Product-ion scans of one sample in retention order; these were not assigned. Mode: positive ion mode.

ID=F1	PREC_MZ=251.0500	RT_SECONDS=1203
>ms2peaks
233.2610  999
149.1838  118
151.1446  116
191.2404  87
109.1235  76
204.9887  44
139.1732  38
207.1996  38
223.2699  28
155.1534  24
150.1416  23
206.0808  23

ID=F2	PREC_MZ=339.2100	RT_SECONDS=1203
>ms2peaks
283.3343  999
322.3447  874
304.3268  495
255.2247  257
123.1656  194
109.1376  173
166.1877  155
165.2128  155
137.0953  153
175.2148  107
197.2228  105
225.2729  88
309.2830  86
223.2122  84

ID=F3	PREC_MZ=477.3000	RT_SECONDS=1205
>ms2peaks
421.4314  999
420.4668  358
419.4673  213
365.4010  113
459.5553  105
422.3525  36

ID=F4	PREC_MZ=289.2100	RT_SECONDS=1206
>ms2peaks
271.3372  999
219.2226  714
233.2104  297
205.2393  182
203.2124  174
215.2267  171
191.2116  117
187.1553  113
177.1839  98
135.1593  98
149.1431  81
163.1326  73
167.1815  67
231.2841  67

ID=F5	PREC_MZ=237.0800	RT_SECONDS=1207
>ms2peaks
195.0667  999
219.2639  529
195.8165  124
177.1219  54
109.1472  47
181.1821  46
220.1440  43
154.1728  41
140.1716  41
135.1438  32
209.2126  29
165.2146  29
139.1581  22

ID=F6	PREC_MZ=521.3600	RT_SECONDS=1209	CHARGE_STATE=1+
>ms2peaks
364.1747  999
363.1710  546
420.2376  435
419.2332  111
307.1099  89
308.1131  67
486.1683  44
327.9030  34
216.9588  33
376.7971  33
93.9569  31
378.1774  31
149.0567  30
207.0569  30

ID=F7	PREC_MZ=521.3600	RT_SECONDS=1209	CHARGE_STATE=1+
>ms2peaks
476.4185  999
475.4385  127
420.4041  109
414.9573  43
503.5445  31
419.4303  28
477.3889  27
465.0362  23
504.4940  22

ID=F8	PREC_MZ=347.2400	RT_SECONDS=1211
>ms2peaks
291.3326  999
235.2954  267
290.6830  122
291.9998  110
193.1895  70
330.4031  52
123.1036  38
165.1111  35
149.1314  35

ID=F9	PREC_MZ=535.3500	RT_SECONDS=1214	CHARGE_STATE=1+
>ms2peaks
493.1488  999
437.0842  586
422.2869  538
423.2865  476
184.0733  428
363.1608  325
479.1303  222
434.2191  218
417.8522  201
260.7410  140
276.2212  133
304.9797  129
202.8445  128
106.9189  128

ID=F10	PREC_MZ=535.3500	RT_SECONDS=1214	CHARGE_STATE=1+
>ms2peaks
475.4373  999
517.5435  222
422.4338  219
490.4609  120
479.4069  112
476.4402  109
423.5019  85
477.4633  58
493.3538  57
489.5913  43
518.5811  40
516.5863  38
448.5073  37
419.4260  32

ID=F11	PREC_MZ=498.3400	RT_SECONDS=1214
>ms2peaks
442.2191  999
441.2158  621
184.0731  370
104.1071  170
185.0767  143
186.0773  104
105.1105  58
386.1571  41
480.3303  37
385.1564  32

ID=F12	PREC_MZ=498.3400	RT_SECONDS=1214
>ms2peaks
441.3309  999
480.4919  953
442.3607  748
479.5097  551
184.1038  241
185.0728  100
186.1627  42
478.5049  37
443.1974  23
435.5159  21
481.5447  20

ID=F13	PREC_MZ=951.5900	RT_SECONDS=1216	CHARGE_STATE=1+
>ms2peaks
364.1750  999
363.1715  928
420.2373  343
365.1779  334
419.2332  250
307.1096  222
308.1120  202
421.2404  138
251.0470  52
309.1158  41
476.3015  26
730.1195  25
539.6888  24
906.9010  23

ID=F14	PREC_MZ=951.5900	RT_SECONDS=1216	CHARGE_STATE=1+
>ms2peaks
476.4294  999
475.4111  544
477.4264  506
420.3734  471
363.2835  459
364.3010  447
419.3581  320
421.3509  201
365.2689  137
307.1932  99
251.1292  74
308.2037  63
252.0671  31
309.2584  23

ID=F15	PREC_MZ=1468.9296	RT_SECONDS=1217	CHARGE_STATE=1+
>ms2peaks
995.8811  999
1280.9287  643
1427.2465  499
295.9557  470
994.8325  456
1461.8621  425
722.4148  422
1270.1012  393
1008.9310  363
998.5103  353
943.4091  351
1414.1398  320
1195.8301  309
1457.4159  300

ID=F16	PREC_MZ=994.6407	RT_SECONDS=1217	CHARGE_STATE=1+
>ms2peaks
519.4507  999
520.5209  887
976.9353  167
498.4826  160
882.4164  105
923.8365  96
309.3717  85
516.0253  82
661.6057  79
798.5587  73
639.8008  72
603.7914  69
782.4602  58
853.9003  51

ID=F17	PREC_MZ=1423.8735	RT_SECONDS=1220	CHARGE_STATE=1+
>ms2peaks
950.0771  999
1388.4999  421
951.8601  410
1305.9642  307
662.0061  280
824.1763  258
684.2336  251
289.2653  231
608.7523  224
948.0266  220
1404.0913  211
1409.6196  204
655.7568  192
1239.3228  186

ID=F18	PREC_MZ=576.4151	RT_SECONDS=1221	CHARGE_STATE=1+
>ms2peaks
464.5386  999
558.5713  814
463.5536  705
559.5753  408
517.5719  388
476.5584  345
391.4714  321
184.1403  278
557.8216  275
530.6525  274
531.6243  208
548.7103  182
518.7862  157
281.3293  135

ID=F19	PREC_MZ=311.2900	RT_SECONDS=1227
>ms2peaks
165.2140  999
135.1422  328
149.1651  314
165.9896  189
266.7320  104
152.0570  99

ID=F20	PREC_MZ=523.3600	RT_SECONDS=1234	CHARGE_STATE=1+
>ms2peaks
505.5318  999
504.5983  500
184.1845  320
506.2869  59
185.1983  54

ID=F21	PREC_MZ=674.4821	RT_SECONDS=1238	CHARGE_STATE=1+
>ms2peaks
674.4828  999
184.0731  262
562.3575  251
520.3600  136
627.4823  101
408.2346  31
561.4078  30
515.3564  27
140.1432  20
614.5358  20
602.4389  16
562.1584  13
615.5346  11
138.1276  9

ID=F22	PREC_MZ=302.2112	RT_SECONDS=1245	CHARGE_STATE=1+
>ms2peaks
285.2003  999
217.2083  961
246.8331  908
161.1320  644
264.9678  634
255.3106  559
191.2136  459
266.0046  430

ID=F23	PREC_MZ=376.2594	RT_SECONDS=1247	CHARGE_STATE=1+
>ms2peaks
358.4045  999
359.4020  234
293.3135  198
292.3663  66
313.2139  63
334.2758  58
274.2442  55
344.4011  53

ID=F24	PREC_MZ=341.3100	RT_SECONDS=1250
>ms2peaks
323.3627  999
285.2853  722
299.3525  615
271.2717  183
149.1183  167
305.3802  149
324.3613  115
283.3483  106
257.2915  105
239.2697  64
97.0851  63
243.2892  61
247.2951  58
109.1466  49

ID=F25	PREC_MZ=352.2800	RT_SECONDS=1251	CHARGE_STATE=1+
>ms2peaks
208.1773  999
336.1318  93
296.3648  62
239.2417  50
190.0885  50
289.3493  49
221.2810  47
320.2213  41
135.0674  41

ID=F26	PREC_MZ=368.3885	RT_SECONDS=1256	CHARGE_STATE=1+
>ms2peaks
351.4198  999
246.2929  570
349.6681  393
245.2738  286
106.1427  134
149.1744  105
352.2289  92
294.3285  78
123.1384  77
298.3112  61
150.1563  55
205.2278  53
229.2849  51
353.3999  45

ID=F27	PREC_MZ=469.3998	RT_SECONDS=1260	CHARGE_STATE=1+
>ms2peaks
451.5255  999
452.4939  265
413.3161  202
460.9391  181
450.4979  173
423.5153  161
424.4561  136
437.4823  71
283.2694  65
395.4388  64
410.3664  45
441.4843  44
371.3092  41
269.2114  38

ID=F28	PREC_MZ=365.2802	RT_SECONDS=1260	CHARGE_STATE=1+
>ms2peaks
329.3786  999
305.3720  739
123.1582  719
165.2054  611
309.3257  495
291.3361  393
221.1777  216
321.3860  208
149.1787  184
179.2331  181
277.3209  169
195.2125  153
308.3852  136
267.2784  136

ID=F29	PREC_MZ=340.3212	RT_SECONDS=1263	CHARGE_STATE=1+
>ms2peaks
312.3875  999
323.3907  295
281.3515  152
280.3100  117
293.3374  79
255.2868  49
247.3109  47
196.1736  45
130.1522  37
183.2256  37
228.2606  36
254.2965  35
227.1152  26
256.3152  26

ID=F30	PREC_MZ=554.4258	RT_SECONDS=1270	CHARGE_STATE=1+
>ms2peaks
537.6284  999
511.4577  407
537.0012  108
413.4491  54
508.5410  41
538.4668  27
164.1050  27
535.9857  26
509.6016  21

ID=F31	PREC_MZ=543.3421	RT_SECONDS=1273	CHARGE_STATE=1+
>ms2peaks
525.5942  999
485.5455  324
526.4401  317
524.6967  303
487.5017  271
215.2078  263
497.6612  192
483.5271  174
482.4570  152
484.7196  138
430.7955  136
431.4646  115
498.5934  112
467.5595  111

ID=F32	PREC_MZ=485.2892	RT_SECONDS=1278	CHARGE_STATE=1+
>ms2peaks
133.1095  999
351.2757  548
467.4563  397
333.2788  239
169.0894  193
439.4679  121
421.5021  119
429.3766  116
335.2580  106
147.0538  101
422.4716  85
441.4095  83
466.5244  80
187.1172  70

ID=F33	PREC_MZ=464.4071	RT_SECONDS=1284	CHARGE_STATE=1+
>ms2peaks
464.4066  999
352.2818  671
309.2759  208
197.1507  151
156.1382  26
223.1665  26
335.2921  24
263.1978  22
100.0758  16

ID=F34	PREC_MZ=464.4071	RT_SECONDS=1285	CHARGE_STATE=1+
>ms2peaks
352.4131  999
309.3839  366
446.5134  157
445.5164  65
197.2482  58
447.4888  57
353.3242  49
419.4730  36
335.3766  23
408.4260  22

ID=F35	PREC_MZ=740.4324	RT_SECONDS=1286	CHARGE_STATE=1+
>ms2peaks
371.3318  999
723.7112  125
639.5028  108
693.6333  100
371.9936  86
453.3729  71
324.3365  58
641.6317  54
722.7927  54
397.4059  40
731.6947  33
571.5325  29
640.5374  23
202.2425  22

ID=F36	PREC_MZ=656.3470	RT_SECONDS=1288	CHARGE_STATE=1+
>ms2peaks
639.5253  999
611.6199  361
544.6340  231
638.6380  203
597.5844  171
610.7079  138
541.5112  126
598.7007  126
581.5635  115
570.6509  112
463.5150  83
595.5341  64
626.6503  64
621.6617  64

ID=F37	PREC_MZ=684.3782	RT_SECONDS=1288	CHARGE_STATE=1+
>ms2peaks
639.3204  999
611.3256  805
369.1825  579
583.2575  244
433.1534  172
359.0284  63
377.0912  62
235.1244  59
527.1942  59
621.3107  57
313.1196  53
555.2635  51
197.0726  47
387.1929  42

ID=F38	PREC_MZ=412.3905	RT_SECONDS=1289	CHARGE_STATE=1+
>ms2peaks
395.4164  999
367.4256  520
349.4266  290
352.4123  209
366.4258  147
393.4650  131
377.3925  120
267.3286  100
289.3222  85
396.1320  83
380.4579  83
163.1669  73
314.3207  70
269.3046  62

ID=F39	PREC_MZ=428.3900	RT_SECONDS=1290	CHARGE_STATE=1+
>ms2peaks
365.4087  999
411.4936  515
382.7040  308
347.4181  182
319.0666  169
372.4531  164
384.3517  96
285.2713  84
314.3037  76
284.3084  64
324.7016  63
381.7061  59
396.3238  59
300.3501  53

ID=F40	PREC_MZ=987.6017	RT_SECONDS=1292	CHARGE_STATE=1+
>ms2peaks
367.2837  999
339.2890  532
295.2626  265
296.2664  77
308.2940  47
265.2521  28
227.1990  24
133.0856  24
874.6358  22

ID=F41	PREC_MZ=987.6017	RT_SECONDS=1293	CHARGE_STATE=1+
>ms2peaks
480.4616  999
508.4840  716
367.4239  491
462.4330  202
969.8579  158
339.3863  152
970.8905  92
507.8140  70
874.8800  55
295.3543  42
481.3098  34
875.9242  27

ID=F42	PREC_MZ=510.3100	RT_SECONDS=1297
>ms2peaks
369.4228  999
367.4445  241
492.5450  187
493.5159  142
465.5101  47
184.1398  39
370.2837  38

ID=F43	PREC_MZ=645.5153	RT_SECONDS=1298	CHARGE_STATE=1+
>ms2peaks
601.6863  999
533.5481  743
489.5203  192
446.4732  133
508.5462  125
433.4446  107
627.6061  105
444.4991  90
490.5477  77
396.4606  73
600.5936  71
532.5457  60
589.6232  55
615.7607  48

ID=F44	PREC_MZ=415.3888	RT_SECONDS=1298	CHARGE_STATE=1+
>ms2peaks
352.4262  999
397.4240  477
359.2632  429
335.3943  338
212.2167  148
226.2475  116
398.3930  102
293.3375  93
224.2484  90
396.4497  70
369.3098  50
355.4330  42
379.3911  41
360.0487  38

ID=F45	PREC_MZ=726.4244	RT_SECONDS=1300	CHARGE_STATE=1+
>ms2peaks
639.5239  999
708.8536  107
627.7311  92
666.6764  64
709.6399  60
610.6823  56
667.6550  55
707.8513  51
614.7189  44
668.6895  40
628.8060  38
611.6724  33
680.5035  32
613.7673  32

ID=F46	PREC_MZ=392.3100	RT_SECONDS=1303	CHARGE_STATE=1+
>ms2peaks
263.1723  999
337.2242  843
264.2912  687
164.1840  578
236.3000  530
149.0986  422
150.1695  294
266.3050  181
136.1419  161
329.3861  157
167.1428  133

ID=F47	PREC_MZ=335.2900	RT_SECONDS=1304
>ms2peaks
317.3760  999
299.3473  132
279.3294  99
123.0821  97
289.3411  85
151.1547  72
165.2101  72
251.2620  71
149.1118  70
265.2231  65
307.3772  59
109.0989  59
237.2738  56
209.1998  54

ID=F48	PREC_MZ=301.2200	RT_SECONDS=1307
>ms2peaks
301.2159  999
217.1220  295
216.1142  40
135.0803  31
283.2054  21
201.1270  18
153.1271  17
245.1533  16
149.0597  16
189.0910  15
231.1375  14
203.1063  14
179.1428  14
161.1323  13

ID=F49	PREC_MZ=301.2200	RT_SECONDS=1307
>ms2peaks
217.2591  999
201.2504  160
189.2292  99
231.2683  99
203.2562  85
135.1201  82
149.1890  73
179.1696  60
255.3177  58
259.2892  47
213.0968  27
146.9775  21

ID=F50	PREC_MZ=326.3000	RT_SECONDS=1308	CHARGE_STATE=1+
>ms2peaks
298.3104  999
284.2946  207
267.2680  52
266.2843  31
95.0856  23
109.1012  21
308.2941  20

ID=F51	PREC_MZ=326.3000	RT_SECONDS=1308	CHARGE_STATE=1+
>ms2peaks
270.1869  999
285.0584  573
296.2875  476
163.9449  284
179.1110  245
265.8184  215
307.2342  214
299.7516  206
227.2332  158
164.9702  158
239.3036  148

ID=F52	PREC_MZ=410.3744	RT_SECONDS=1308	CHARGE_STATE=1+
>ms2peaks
392.4485  999
391.4532  453
393.3921  247
354.3174  150
353.4025  114
350.4294  99
351.3925  82
364.3903  79
349.4058  57
279.2659  52
194.2286  48
309.3603  41
337.4065  40
287.3220  37

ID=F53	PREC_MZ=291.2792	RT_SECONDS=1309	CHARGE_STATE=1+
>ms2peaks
109.1450  999
235.2757  985
207.2436  897
203.2283  702
179.2106  669
135.0934  640
233.2510  639
137.1764  568
274.1562  490
219.0028  322
95.0571  279
161.1904  180
97.1256  170
140.9345  129

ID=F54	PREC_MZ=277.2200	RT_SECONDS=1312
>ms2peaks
259.3126  999
151.1060  452
203.1982  383
175.1361  372
205.2023  370
221.2663  300
135.0893  296
177.1349  280
189.1479  241
193.1797  237
149.0739  166
207.2018  144
163.2007  137
137.1697  134

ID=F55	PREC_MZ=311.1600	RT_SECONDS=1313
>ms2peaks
135.0939  999
121.0890  555
177.2187  518
292.7731  515
161.1799  375
239.7930  366
95.1319  213
137.1771  194
127.1183  181
162.0038  136
252.7708  116

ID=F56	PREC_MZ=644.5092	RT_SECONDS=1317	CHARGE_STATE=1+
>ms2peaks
532.5541  999
600.7200  886
446.5465  418
490.5507  370
531.5741  200
488.5706  176
571.6242  116
629.6784  108
307.3543  106
507.5413  104
432.4980  102
572.6714  98
626.6682  97
558.6422  85

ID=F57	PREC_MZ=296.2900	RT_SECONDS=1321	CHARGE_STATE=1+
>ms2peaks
198.2025  999
212.2664  828
279.2964  744
156.1396  393
97.0892  362
142.1631  324
128.1616  192
139.1333  96
191.2270  87
151.1803  74
114.1547  70
199.1847  68
241.2287  64
268.3203  62

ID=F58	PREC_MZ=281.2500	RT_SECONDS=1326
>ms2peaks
264.3256  999
111.1457  362
151.1679  329
193.0880  300
155.1922  299
246.2992  291
97.1209  244
205.1932  153
141.1664  135
265.1264  111
139.1469  104
149.1399  98
135.1811  94
113.0763  87

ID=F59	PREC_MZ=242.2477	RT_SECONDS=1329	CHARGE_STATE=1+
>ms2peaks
225.2782  999
182.2241  667
166.1473  156
238.0883  136
164.1978  110
227.2550  106
172.9214  92
141.9722  85
150.1407  70
170.1918  62
97.1222  48
91.8708  42
191.1280  31

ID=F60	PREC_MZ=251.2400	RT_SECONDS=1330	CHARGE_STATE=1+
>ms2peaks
167.1940  999
123.1650  657
149.1886  469
233.9121  464
137.1779  460
109.1447  352
121.1307  171
181.1773  114
113.0968  103
209.2370  94
167.8559  70
138.0607  44
181.9624  35
234.8768  29

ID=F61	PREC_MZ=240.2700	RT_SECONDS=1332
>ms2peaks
223.2070  999
182.2229  279
223.9042  111
168.1600  85
183.9987  82
169.1889  51
95.9531  46
84.1157  38
137.1834  36
170.1836  35

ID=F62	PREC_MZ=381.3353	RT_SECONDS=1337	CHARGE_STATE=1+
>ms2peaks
259.3018  999
325.3743  413
149.1508  319
203.2300  276
362.7870  181
311.3006  124
135.1445  117
260.1167  75
241.2948  74
340.3496  68
163.1935  62
123.1119  55
191.2399  54
255.2342  49

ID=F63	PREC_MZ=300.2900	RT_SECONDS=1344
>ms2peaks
300.2941  999
282.2789  731
140.1432  404
258.2786  279
270.2790  109
240.2680  107
263.7328  87
282.3136  38
97.1014  36
272.2929  35
239.2336  33
272.2558  30
283.2815  26
247.0002  20

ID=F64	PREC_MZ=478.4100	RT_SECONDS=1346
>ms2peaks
366.4367  999
209.2577  210
210.2239  137
236.2970  127
367.1148  101
308.3556  48
347.3979  43
419.5005  34
254.2820  27
208.1919  25

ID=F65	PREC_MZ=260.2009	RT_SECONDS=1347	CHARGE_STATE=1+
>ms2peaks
204.2559  999
217.7601  420
190.2135  336
200.1870  331
176.2167  318
225.2166  301
163.9412  210
182.9597  190
215.0087  162
232.2614  156
218.9975  125
197.1856  113
93.9580  103
205.0249  95

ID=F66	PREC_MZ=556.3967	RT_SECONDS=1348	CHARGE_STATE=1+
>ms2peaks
104.1071  999
556.3980  530
184.0733  195

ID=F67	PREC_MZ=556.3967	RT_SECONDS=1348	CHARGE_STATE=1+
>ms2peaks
538.5918  999
539.6444  858
513.5395  607
493.5570  542
444.4945  516
497.5016  481
511.5971  311
470.5138  269
475.5071  246
496.4907  224
498.5918  222
537.5579  215
510.7039  206
500.4468  193

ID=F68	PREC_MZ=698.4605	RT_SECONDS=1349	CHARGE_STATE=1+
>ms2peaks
184.0732  999
515.3698  613
611.3269  124
639.3690  99
146.9813  98
637.2762  83
104.1068  80
586.1609  72
171.1385  48
519.3031  48
578.5223  46
393.0799  41
239.0918  41
622.8400  38

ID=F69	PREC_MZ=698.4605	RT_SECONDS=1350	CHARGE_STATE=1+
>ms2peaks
649.6603  999
664.7302  870
666.6581  418
648.7536  183
611.4872  130
639.6174  119
621.6503  82
666.0046  66
642.5024  58
680.7647  53
681.6392  37
663.7787  36
578.6191  34
599.8703  31

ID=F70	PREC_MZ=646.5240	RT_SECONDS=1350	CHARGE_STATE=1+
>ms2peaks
646.5198  999
492.3986  716
535.4067  366
557.4717  285
491.3923  229
380.2740  186
534.3964  176
519.4110  139
379.2678  129
423.3497  102
630.5245  84
477.4076  83
544.4630  82
422.3482  68

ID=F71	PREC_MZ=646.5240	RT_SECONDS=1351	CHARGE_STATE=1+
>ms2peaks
630.7072  999
557.6462  302
534.5709  181
535.5842  171
492.5573  166
491.5722  127
477.5725  113
629.6938  110
476.5712  44
533.5975  43
556.6448  40
631.6034  37
519.5883  27

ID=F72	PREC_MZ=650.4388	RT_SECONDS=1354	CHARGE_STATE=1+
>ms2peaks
184.1072  999
538.5722  101
632.7619  95
642.0549  70
283.3428  58
537.6014  44
633.7527  44
587.6342  29
590.6260  23
496.5462  20

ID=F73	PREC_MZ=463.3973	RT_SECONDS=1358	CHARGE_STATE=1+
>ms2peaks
463.4002  999
351.2743  384
309.2761  158
197.1508  69
140.1070  24
391.3545  21
279.2296  11

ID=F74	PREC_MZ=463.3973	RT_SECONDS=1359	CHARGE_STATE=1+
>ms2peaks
351.4285  999
352.0688  92
419.4776  41
418.4763  22

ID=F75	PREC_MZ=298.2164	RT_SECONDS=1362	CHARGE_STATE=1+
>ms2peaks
261.2962  999
141.9957  770
154.1798  557
263.8103  460
242.2756  372
124.1522  356
268.2649  355
126.0246  302
112.1366  262
220.0374  213
82.9838  208
153.1906  196
109.9482  178
282.1824  168

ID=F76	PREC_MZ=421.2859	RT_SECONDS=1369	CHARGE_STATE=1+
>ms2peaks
258.1849  999
421.2854  723
266.2840  615
220.1693  525
267.2874  267
202.1223  227
404.2582  131
164.1068  120
155.0102  101
200.1065  80
201.1145  68
376.2596  49
109.1012  29
123.1167  25

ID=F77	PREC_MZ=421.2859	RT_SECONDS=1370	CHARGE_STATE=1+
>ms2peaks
258.3139  999
220.2747  606
155.1054  257
404.4376  204
376.4578  143
365.4507  73
259.1447  61
402.4901  34
200.1994  30
201.1993  28
221.0712  27

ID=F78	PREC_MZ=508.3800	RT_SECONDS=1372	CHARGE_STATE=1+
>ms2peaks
367.4525  999
396.4547  967
490.5752  663
406.4297  591
491.5406  555
104.1416  471
421.4548  177
463.5349  167
489.8002  116
395.4540  99
445.4653  92
449.5440  77
368.3004  66
240.2437  57

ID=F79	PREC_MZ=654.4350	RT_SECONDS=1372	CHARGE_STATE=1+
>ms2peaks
341.2837  999
609.5212  719
553.4753  479
285.2227  205
636.6338  134
541.5112  90
309.3165  72
594.7411  60
593.6978  56
637.6413  56
598.4826  53
596.7319  51
552.4945  47
608.0847  46

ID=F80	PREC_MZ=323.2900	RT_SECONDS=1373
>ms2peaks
109.1349  999
165.1559  852
239.2391  826
137.0940  734
306.3044  669
113.1461  431
223.2550  303
127.0907  301
279.3412  261
177.2112  232
165.9410  192
199.2196  185

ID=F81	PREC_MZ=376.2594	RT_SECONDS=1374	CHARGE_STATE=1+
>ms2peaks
320.3103  999
303.3037  230
333.3636  223
313.2732  202
165.0453  194
233.2842  185
314.3206  171
291.7179  169
288.3180  140
323.6679  136
255.3184  131
276.3331  130
231.2466  129
306.3665  119

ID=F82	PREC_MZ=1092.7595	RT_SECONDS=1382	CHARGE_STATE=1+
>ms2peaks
1075.9578  999
309.3497  479
353.3918  71
441.3810  64
767.6791  42
335.3840  30
1031.9812  29
485.4903  28
397.2941  27
573.5453  24
310.2656  21

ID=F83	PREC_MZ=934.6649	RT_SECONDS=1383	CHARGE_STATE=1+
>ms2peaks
917.7963  999
283.3416  515
415.3943  62
918.5664  34
327.3445  32
635.5809  28
873.8674  26

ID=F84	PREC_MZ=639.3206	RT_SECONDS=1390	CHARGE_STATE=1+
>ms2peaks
611.4821  999
583.4214  288
369.3141  111
621.5131  57
433.2902  42
612.4628  27

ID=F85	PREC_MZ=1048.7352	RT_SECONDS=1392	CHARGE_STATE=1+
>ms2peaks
1031.8785  999
309.3630  514
353.3660  79
441.3917  67
723.6454  36
1032.6959  34
335.3668  34
485.4522  30
397.3365  25
987.8372  24

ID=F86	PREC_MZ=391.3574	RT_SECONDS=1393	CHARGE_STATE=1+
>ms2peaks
149.1327  999
279.2156  574
123.1359  563
151.1648  549
333.3830  447
277.3360  364
97.1172  342
167.1743  331
125.1529  290
111.1210  255
233.2887  248
355.4196  243
261.1788  224
177.2136  196

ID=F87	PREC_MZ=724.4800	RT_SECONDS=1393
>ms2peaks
675.6379  999
690.6919  924
692.6444  508
674.6659  174
715.4999  145
706.8182  125
647.6576  110
548.4879  60
690.0813  53
707.7456  50
625.7308  49
691.6677  42
705.8267  40
637.4711  39

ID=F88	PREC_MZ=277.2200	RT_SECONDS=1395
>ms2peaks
175.1896  999
259.3102  270
163.1633  175
111.1292  122
135.0778  77
149.1506  75
151.1083  46
165.1312  39
203.1756  32
177.2199  28
161.0978  23
193.1736  22

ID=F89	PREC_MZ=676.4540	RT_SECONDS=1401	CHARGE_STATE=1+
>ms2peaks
184.1318  999
564.6540  65
563.6141  59
658.7369  48

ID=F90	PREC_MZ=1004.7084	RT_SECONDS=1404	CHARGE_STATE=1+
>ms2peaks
987.8445  999
309.3592  451
353.3795  68
441.4091  62
335.3889  31
679.6453  30
943.8575  29
485.3624  27
397.4122  23

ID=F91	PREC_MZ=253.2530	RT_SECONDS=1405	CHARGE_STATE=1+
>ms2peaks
153.1928  999
123.1248  981
81.1007  977
195.2131  811
139.1828  689
140.1765  656
113.0180  202
69.1010  191
143.0648  170
234.1644  143
161.0896  135
218.2062  131
123.9610  114
175.1983  106

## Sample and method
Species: Homo sapiens
Mass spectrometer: LTQ Orbitrap Velos
Preparation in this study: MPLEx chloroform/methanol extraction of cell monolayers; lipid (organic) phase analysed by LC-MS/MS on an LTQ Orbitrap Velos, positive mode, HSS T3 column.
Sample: treatment: icMERS-CoV infection; time: 24 h; method: lipidomics LC-MS/MS positive mode, HSS T3 column, LTQ Orbitrap Velos; material: primary human airway epithelial cells
Project: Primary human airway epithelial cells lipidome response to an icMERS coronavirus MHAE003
